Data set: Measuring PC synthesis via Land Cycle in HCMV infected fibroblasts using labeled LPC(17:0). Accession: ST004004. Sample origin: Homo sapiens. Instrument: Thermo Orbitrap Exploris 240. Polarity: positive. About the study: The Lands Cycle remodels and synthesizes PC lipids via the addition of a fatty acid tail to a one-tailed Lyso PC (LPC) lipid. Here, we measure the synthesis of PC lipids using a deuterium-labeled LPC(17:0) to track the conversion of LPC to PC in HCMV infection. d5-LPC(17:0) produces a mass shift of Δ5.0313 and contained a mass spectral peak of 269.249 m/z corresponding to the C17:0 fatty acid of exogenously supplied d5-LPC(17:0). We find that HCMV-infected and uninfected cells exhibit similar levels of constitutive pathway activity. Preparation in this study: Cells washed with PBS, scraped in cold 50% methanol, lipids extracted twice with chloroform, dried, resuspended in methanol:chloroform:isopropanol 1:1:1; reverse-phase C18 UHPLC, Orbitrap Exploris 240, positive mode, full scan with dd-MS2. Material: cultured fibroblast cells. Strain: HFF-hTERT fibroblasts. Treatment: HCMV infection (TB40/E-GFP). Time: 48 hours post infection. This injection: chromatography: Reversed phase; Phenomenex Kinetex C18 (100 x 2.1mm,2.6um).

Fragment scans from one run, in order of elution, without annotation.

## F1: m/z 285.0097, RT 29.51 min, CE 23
202.0781(100%)  180.8279(16%)
67.0201(16%)

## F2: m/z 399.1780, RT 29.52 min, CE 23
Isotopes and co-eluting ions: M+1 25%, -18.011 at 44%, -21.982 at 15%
399.1777(100%)  202.0773(11%)
228.9687(5%)  232.0564(2%)
63.0712(2%)  173.1750(2%)
59.0120(2%)  52.9512(2%)
340.3285(2%)  64.0838(2%)
60.9158(2%)

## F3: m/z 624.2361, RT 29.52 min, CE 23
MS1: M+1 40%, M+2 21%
202.0774(100%)  228.9675(38%)
421.0670(25%)  478.4166(22%)
239.2086(21%)  229.8483(20%)
192.9109(20%)

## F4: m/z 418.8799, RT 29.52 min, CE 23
202.0776(100%)  228.9681(66%)
365.4422(24%)  82.0689(20%)
256.2090(19%)  71.0112(19%)
104.1105(18%)  112.9025(18%)

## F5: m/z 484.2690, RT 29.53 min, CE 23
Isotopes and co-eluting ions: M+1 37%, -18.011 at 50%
484.2755(100%)  228.9603(77%)
228.9721(69%)  144.9722(61%)
186.1125(55%)  134.1437(54%)
134.0478(54%)  56.9020(50%)

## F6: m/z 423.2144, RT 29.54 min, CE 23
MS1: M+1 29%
423.2140(100%)  365.8179(7%)
74.8912(6%)  409.3974(6%)
228.9593(6%)  58.0628(6%)

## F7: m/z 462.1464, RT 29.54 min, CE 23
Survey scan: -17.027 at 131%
455.9548(100%)  345.3708(91%)
286.8102(89%)  145.9364(79%)

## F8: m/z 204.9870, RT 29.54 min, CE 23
204.9870(100%)  88.9783(24%)
113.0953(12%)  91.9847(12%)
106.9973(11%)  156.1212(10%)

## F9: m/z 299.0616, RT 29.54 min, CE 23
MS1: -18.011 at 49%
225.1274(100%)  278.7971(71%)
71.0934(70%)  67.0177(58%)
120.8631(58%)  111.0536(55%)

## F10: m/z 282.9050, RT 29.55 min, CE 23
73.2781(100%)  63.0197(93%)
200.8124(91%)  128.6117(89%)
146.1968(89%)  75.7387(88%)
167.8749(87%)  219.7031(87%)
80.5505(84%)

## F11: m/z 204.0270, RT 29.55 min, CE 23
204.0271(100%)  202.0656(26%)
88.9783(15%)  76.0503(12%)

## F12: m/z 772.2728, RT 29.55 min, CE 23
228.9690(100%)  80.9479(79%)
672.3839(62%)  711.0475(60%)
87.0229(57%)  280.8618(53%)
160.2097(51%)  255.7968(51%)

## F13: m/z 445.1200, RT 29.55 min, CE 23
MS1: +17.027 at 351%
64.0419(100%)  60.3930(98%)
58.2105(94%)  53.2761(94%)
287.4525(89%)  85.2258(87%)
107.6082(86%)  138.3086(83%)
74.6784(80%)  51.6763(79%)

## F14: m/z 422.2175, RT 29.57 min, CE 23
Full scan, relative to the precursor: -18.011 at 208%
202.0656(100%)  228.9693(65%)
249.9714(55%)  228.9566(48%)
243.9169(42%)  157.8167(40%)

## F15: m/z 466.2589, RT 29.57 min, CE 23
228.9672(100%)  180.0654(94%)
136.0999(94%)  57.0008(91%)
73.0683(84%)

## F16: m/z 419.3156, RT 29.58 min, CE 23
228.9667(100%)  202.0891(93%)
226.9345(49%)  249.2932(49%)
298.1553(45%)

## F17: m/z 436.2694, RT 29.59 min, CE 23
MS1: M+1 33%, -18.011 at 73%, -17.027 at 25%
202.0890(100%)  366.0771(60%)
316.2556(59%)  61.0591(53%)
342.8336(49%)  59.0721(48%)
163.0758(48%)

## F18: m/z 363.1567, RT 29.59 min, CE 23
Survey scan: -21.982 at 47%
363.1558(100%)  228.9682(97%)
52.9835(14%)  193.7774(13%)
134.1593(13%)  66.9420(12%)

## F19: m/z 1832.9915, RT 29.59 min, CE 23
1712.6763(100%)  1694.0999(93%)
907.6573(89%)  214.6364(88%)
157.4410(87%)  331.9694(87%)
173.2419(84%)  160.8446(78%)

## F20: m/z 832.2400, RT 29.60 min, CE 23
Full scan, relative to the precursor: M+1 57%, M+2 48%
355.0701(100%)  299.0618(33%)
239.0955(22%)  221.0849(21%)
281.0501(12%)  325.1033(11%)
616.2239(11%)  223.8340(11%)
456.2039(11%)  641.1982(10%)
568.1646(10%)

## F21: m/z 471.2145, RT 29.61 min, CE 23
471.2144(100%)  228.0765(22%)
109.9148(18%)  56.8964(16%)
454.4590(14%)

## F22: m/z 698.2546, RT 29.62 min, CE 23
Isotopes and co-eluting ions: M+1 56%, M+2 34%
369.1209(100%)  295.1026(81%)
228.9615(77%)  679.9052(64%)
406.3982(63%)  158.9607(61%)
80.9480(59%)  153.0541(58%)
600.6213(56%)  106.9560(55%)
304.2667(55%)  120.9399(51%)
522.1817(50%)  235.9324(49%)
216.0734(47%)  439.3686(46%)

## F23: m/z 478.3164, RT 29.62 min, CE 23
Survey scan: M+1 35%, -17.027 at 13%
228.9639(100%)  410.7083(92%)
437.4685(91%)  434.8698(91%)
218.9737(90%)  111.1408(88%)
95.8931(85%)  449.9570(80%)
330.8010(75%)

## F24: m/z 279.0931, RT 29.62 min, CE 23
279.0934(100%)  228.9701(8%)
127.6012(7%)  55.8170(6%)
160.0020(6%)  51.2613(6%)
129.5341(5%)  58.8054(5%)
113.6829(5%)  59.3332(5%)

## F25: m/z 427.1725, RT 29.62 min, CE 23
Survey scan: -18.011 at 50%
427.1715(100%)  372.6728(19%)
206.9531(16%)  153.0953(16%)
212.7520(16%)  352.0785(15%)

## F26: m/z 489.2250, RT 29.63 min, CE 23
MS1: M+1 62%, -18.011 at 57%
489.2249(100%)  228.9662(5%)
436.9229(5%)  418.3693(5%)

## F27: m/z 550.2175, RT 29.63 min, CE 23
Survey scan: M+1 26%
228.9602(100%)  228.9755(39%)
311.8201(22%)  68.9892(21%)
72.8755(17%)  77.9448(15%)
179.9900(15%)  73.9496(14%)

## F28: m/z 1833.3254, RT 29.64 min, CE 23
202.0889(100%)  805.8182(84%)
1211.9535(65%)  280.6422(64%)
583.6075(63%)  393.2100(58%)
161.7088(57%)  228.9679(53%)
957.3853(53%)

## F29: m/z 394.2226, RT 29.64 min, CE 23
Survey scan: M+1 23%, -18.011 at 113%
202.0657(100%)  228.9629(98%)
88.9783(79%)  228.9748(58%)
195.8414(58%)  165.9721(50%)

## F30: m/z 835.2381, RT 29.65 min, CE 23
228.9656(100%)  355.0703(59%)
175.0199(20%)  299.0609(19%)
309.7846(18%)  151.0609(18%)
144.9421(17%)  261.7760(17%)

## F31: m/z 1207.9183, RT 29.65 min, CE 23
228.9688(100%)  243.2974(69%)
129.0584(65%)  378.1329(63%)
395.2671(60%)  186.1877(58%)
131.0108(54%)  351.6819(53%)

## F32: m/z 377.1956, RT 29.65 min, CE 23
228.9696(100%)  88.9780(23%)
172.9110(21%)  93.1024(19%)
210.1078(19%)  75.9428(19%)
127.0564(18%)  245.7887(18%)

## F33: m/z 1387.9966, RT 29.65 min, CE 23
406.0985(100%)  1097.8871(98%)
228.9673(97%)  735.8243(96%)
494.7734(91%)  371.7124(90%)
150.8570(75%)

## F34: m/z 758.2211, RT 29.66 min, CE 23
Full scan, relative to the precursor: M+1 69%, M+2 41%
299.0616(100%)  503.1076(67%)
429.0888(65%)  415.0369(52%)
355.0695(42%)  359.0283(39%)
281.0509(28%)  239.0952(17%)
149.0451(15%)  221.0847(15%)
225.0434(12%)  228.9670(10%)
341.0187(8%)  167.0557(8%)
727.6707(6%)  172.8593(6%)
295.1030(6%)  758.2238(6%)
328.0714(6%)  250.9294(6%)
235.1208(5%)  302.0161(5%)

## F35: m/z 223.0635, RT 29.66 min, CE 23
223.0636(100%)  167.8181(19%)
62.0662(18%)  217.8250(18%)
118.9535(17%)  137.8712(16%)

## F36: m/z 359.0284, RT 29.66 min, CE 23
228.9641(100%)  275.7609(85%)
78.0119(84%)  287.1510(83%)

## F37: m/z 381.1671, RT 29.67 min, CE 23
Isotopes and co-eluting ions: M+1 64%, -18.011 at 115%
381.1669(100%)  155.9619(6%)
288.0739(6%)  53.0042(6%)
114.8568(5%)

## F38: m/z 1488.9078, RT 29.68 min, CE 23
1213.4539(100%)  231.7256(83%)
519.1272(81%)  1371.4053(79%)
188.6161(77%)  156.5295(71%)
221.4378(68%)

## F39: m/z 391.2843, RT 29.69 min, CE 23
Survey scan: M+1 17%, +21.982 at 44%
228.9639(100%)  256.4129(73%)
81.0717(69%)  100.7462(67%)
70.8011(66%)  159.5309(65%)
65.7022(65%)  119.3285(64%)
84.2972(59%)  141.1987(57%)
123.6364(57%)  147.6380(55%)

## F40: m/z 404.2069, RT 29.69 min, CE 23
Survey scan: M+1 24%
228.9589(100%)  228.9747(65%)
50.9482(22%)  75.0463(22%)
201.1824(22%)  355.3606(22%)
62.9150(20%)  68.0045(20%)
175.1435(20%)  204.0264(19%)
85.9023(19%)  95.9392(19%)

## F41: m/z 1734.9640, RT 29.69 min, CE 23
202.0889(100%)  228.9628(79%)
1251.2092(69%)  552.2783(64%)
767.1260(63%)  769.1283(61%)
186.6889(60%)  314.3822(56%)
720.3347(54%)

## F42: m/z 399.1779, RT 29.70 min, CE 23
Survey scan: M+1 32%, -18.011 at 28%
399.1776(100%)  228.9626(7%)
280.1061(3%)  152.9245(2%)
140.9364(2%)  93.0118(2%)
292.9607(2%)

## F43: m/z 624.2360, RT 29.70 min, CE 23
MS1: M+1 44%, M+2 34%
228.9640(100%)  202.0658(94%)
146.8845(69%)  212.7698(66%)
366.3693(65%)  329.8856(65%)
146.0241(61%)  81.0658(61%)

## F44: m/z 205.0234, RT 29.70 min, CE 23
205.0232(100%)  88.9783(14%)
60.9527(8%)

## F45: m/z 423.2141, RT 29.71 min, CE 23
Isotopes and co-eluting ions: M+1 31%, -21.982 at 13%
423.2138(100%)  228.9651(13%)
325.6897(7%)  67.9934(6%)
316.1691(6%)  336.8964(6%)

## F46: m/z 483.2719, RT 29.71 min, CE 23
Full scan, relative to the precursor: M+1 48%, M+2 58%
228.9643(100%)  88.9782(95%)
443.7492(94%)  321.3576(81%)
132.0040(68%)  300.3587(65%)
229.7479(62%)  178.7813(61%)

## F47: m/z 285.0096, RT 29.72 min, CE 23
228.9654(100%)  160.1795(54%)

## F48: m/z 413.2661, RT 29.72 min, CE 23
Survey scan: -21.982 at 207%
413.2666(100%)  221.0271(15%)
292.3004(15%)  234.7297(15%)
66.8981(15%)  90.9221(14%)
279.9989(13%)

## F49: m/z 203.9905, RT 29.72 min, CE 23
203.9906(100%)  202.0658(47%)
181.8368(22%)  160.9736(21%)

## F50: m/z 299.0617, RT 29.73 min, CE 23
228.9730(100%)  202.0656(97%)
225.1280(77%)  252.9449(57%)
107.0103(52%)  76.9476(45%)

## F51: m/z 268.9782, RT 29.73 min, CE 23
107.4695(100%)  241.9008(93%)
142.1701(86%)  92.1916(82%)
205.5357(80%)  94.0179(79%)
63.5921(79%)  240.4793(78%)
75.6564(73%)

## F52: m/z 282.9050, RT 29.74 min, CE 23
228.9687(100%)  58.9503(70%)
118.8506(62%)

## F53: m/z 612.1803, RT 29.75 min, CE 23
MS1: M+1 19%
202.0779(100%)  357.0675(30%)
358.0671(25%)  356.0698(19%)
268.2472(17%)  119.8560(15%)

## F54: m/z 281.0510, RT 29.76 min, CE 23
202.0779(100%)  281.0516(47%)
173.2157(17%)  130.0076(15%)
54.9975(14%)  115.0612(14%)

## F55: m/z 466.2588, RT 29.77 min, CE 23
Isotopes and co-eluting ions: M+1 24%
202.0778(100%)  380.6962(23%)
384.2549(22%)  154.1401(21%)
355.3780(20%)  144.1087(19%)
62.0342(19%)  272.2326(19%)

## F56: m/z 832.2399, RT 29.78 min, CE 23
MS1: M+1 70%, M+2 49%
355.0701(100%)  202.0780(38%)
299.0621(29%)  415.0363(18%)
228.9662(15%)  221.0842(12%)
429.0894(11%)  503.1089(11%)
281.0512(11%)  88.9784(9%)
239.0951(9%)  107.9181(9%)
201.9447(8%)  201.0208(7%)
481.8912(7%)

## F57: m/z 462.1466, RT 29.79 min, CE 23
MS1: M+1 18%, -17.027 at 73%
202.0779(100%)  123.9150(17%)
147.1888(17%)  272.3246(17%)
152.9591(16%)  411.8241(15%)
81.9908(15%)

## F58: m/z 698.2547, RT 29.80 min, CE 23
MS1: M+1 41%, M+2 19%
228.9672(100%)  313.1152(71%)
229.0924(67%)  407.3947(60%)
687.2368(59%)  278.7229(58%)
355.4380(55%)  129.8250(54%)
133.8997(52%)  127.9270(47%)

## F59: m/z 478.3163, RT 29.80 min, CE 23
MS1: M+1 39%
468.6730(100%)  52.9855(98%)
474.1350(96%)  51.9523(90%)

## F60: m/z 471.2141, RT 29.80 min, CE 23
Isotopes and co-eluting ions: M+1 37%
471.2150(100%)  96.0112(17%)
88.9782(16%)  55.0142(14%)
330.8693(14%)  147.8960(13%)
145.8717(13%)  86.8658(13%)
73.9243(12%)

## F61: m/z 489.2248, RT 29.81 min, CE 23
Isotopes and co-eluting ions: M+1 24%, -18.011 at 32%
489.2249(100%)  228.9638(7%)
290.3542(6%)  294.2310(6%)
400.9860(6%)  104.8988(5%)
485.1936(5%)  443.8360(5%)
220.0889(5%)  314.9689(5%)

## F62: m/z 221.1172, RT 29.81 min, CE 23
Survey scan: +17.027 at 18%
221.1171(100%)  90.9767(18%)
141.8681(5%)  201.1645(5%)
69.0724(5%)  194.1816(5%)
51.0544(5%)

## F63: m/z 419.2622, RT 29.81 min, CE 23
315.0698(100%)  154.1751(93%)
51.9393(92%)  77.0092(88%)
246.2751(87%)  69.0347(85%)
